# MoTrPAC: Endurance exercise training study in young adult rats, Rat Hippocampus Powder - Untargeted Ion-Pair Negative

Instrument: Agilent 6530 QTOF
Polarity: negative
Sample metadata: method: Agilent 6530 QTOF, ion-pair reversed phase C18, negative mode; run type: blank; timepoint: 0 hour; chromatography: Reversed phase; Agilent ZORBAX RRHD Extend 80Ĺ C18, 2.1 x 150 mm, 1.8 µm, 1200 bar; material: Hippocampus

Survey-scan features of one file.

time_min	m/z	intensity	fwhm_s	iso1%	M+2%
3.15	765.832	7.2e2	9	-	-
3.15	647.893	7.1e2	10	-	-
3.15	798.938	6.8e2	8	-	-
3.16	558.970	1.8e3	11	-	-
3.16	693.922	1.1e3	64	-	-
3.16	708.884	1.1e3	24	-	-
3.16	625.878	1.0e3	9	-	-
3.16	707.876	9.7e2	16	-	-
3.16	690.915	9.5e2	17	-	-
3.16	530.912	9.2e2	9	-	-
3.16	572.836	9.0e2	15	-	-
3.16	717.936	8.5e2	5	-	-
3.16	711.873	8.4e2	19	-	-
3.16	814.940	8.1e2	13	-	-
3.16	387.026	8.1e2	26	-	-
3.16	390.857	7.7e2	13	-	-
3.16	436.070	7.5e2	6	-	-
3.16	675.956	7.3e2	9	-	-
3.16	704.974	7.2e2	15	-	-
3.16	772.910	7.1e2	13	-	-
3.18	141.017	1.8e3	13	-	-
3.18	600.953	1.5e3	26	-	-
3.18	632.956	1.3e3	17	-	-
3.18	540.970	1.1e3	19	-	-
3.18	347.946	1.0e3	13	-	-
3.18	587.938	1.0e3	11	-	-
3.18	522.971	9.8e2	27	-	-
3.18	632.874	9.5e2	7	-	-
3.18	720.970	8.9e2	17	-	-
3.18	676.941	8.1e2	13	-	-
3.18	527.924	7.8e2	7	-	-
3.18	630.870	7.6e2	6	-	-
3.18	531.983	6.9e2	8	-	-
3.18	663.866	6.7e2	7	-	-
3.20	416.979	2.0e3	8	-	-
3.20	616.925	1.7e3	19	-	-
3.20	494.935	1.6e3	17	-	-
3.20	593.952	1.3e3	33	-	-
3.20	534.919	1.2e3	37	-	-
3.20	710.882	1.0e3	32	-	-
3.20	613.917	9.7e2	21	-	-
3.20	608.910	9.6e2	22	-	-
3.20	654.837	8.5e2	15	-	-
3.20	805.872	8.4e2	5	-	-
3.20	1080.940	8.1e2	12	-	-
3.21	752.902	1.3e3	8	-	-
3.21	368.922	8.4e2	26	-	-
3.21	623.875	8.1e2	10	-	-
3.21	653.914	7.8e2	4	-	-
3.23	449.913	1.0e3	41	-	-
3.23	665.857	8.2e2	14	-	-
3.23	778.906	8.0e2	12	-	-
3.23	756.944	7.6e2	18	-	-
3.23	812.911	6.8e2	7	-	-
3.25	612.912	1.3e3	33	-	-
3.25	410.936	1.0e3	35	-	-
3.25	514.950	8.8e2	25	-	-
3.25	749.852	8.7e2	7	-	-
3.26	622.974	1.2e3	50	-	-
3.26	674.944	1.2e3	31	-	-
3.26	708.872	1.1e3	19	-	-
3.26	736.925	8.0e2	8	-	-
3.26	798.949	7.0e2	7	-	-
3.26	638.873	6.8e2	5	-	-
3.28	630.875	9.5e2	5	-	-
3.28	550.953	8.7e2	21	-	-
3.28	505.870	7.3e2	14	-	-
3.28	603.806	6.6e2	12	-	-
3.30	692.924	1.5e3	8	-	-
3.30	632.883	1.2e3	5	-	-
3.30	689.897	1.2e3	12	-	-
3.30	626.873	1.0e3	20	-	-
3.30	818.905	7.4e2	7	-	-
3.30	758.921	7.1e2	12	-	-
3.31	692.914	1.4e3	31	-	-
3.31	716.934	8.7e2	16	-	-
3.31	737.902	7.1e2	10	-	-
3.31	613.979	7.0e2	6	-	-
3.31	786.911	6.8e2	9	-	-
3.33	711.926	9.2e2	8	-	-
3.33	697.958	7.6e2	10	-	-
3.33	722.960	7.2e2	19	-	-
3.35	695.916	7.6e2	27	-	-
3.36	684.905	7.8e2	8	-	-
3.36	735.915	7.6e2	13	-	-
3.36	688.908	6.8e2	15	-	-
3.38	550.886	1.6e3	20	-	-
3.38	400.977	1.2e3	13	-	-
3.38	440.971	1.0e3	12	-	-
3.38	774.913	7.6e2	13	-	-
3.40	634.932	1.2e3	8	-	-
3.40	690.912	9.1e2	9	-	-
3.40	627.865	8.9e2	23	-	-
3.40	776.916	8.6e2	11	-	-
3.40	700.926	8.5e2	21	-	-
3.40	790.880	8.4e2	21	-	-
3.40	853.879	7.7e2	11	-	-
3.41	636.880	1.2e3	20	-	-
3.41	572.836	1.2e3	12	-	-
3.41	640.952	1.1e3	22	-	-
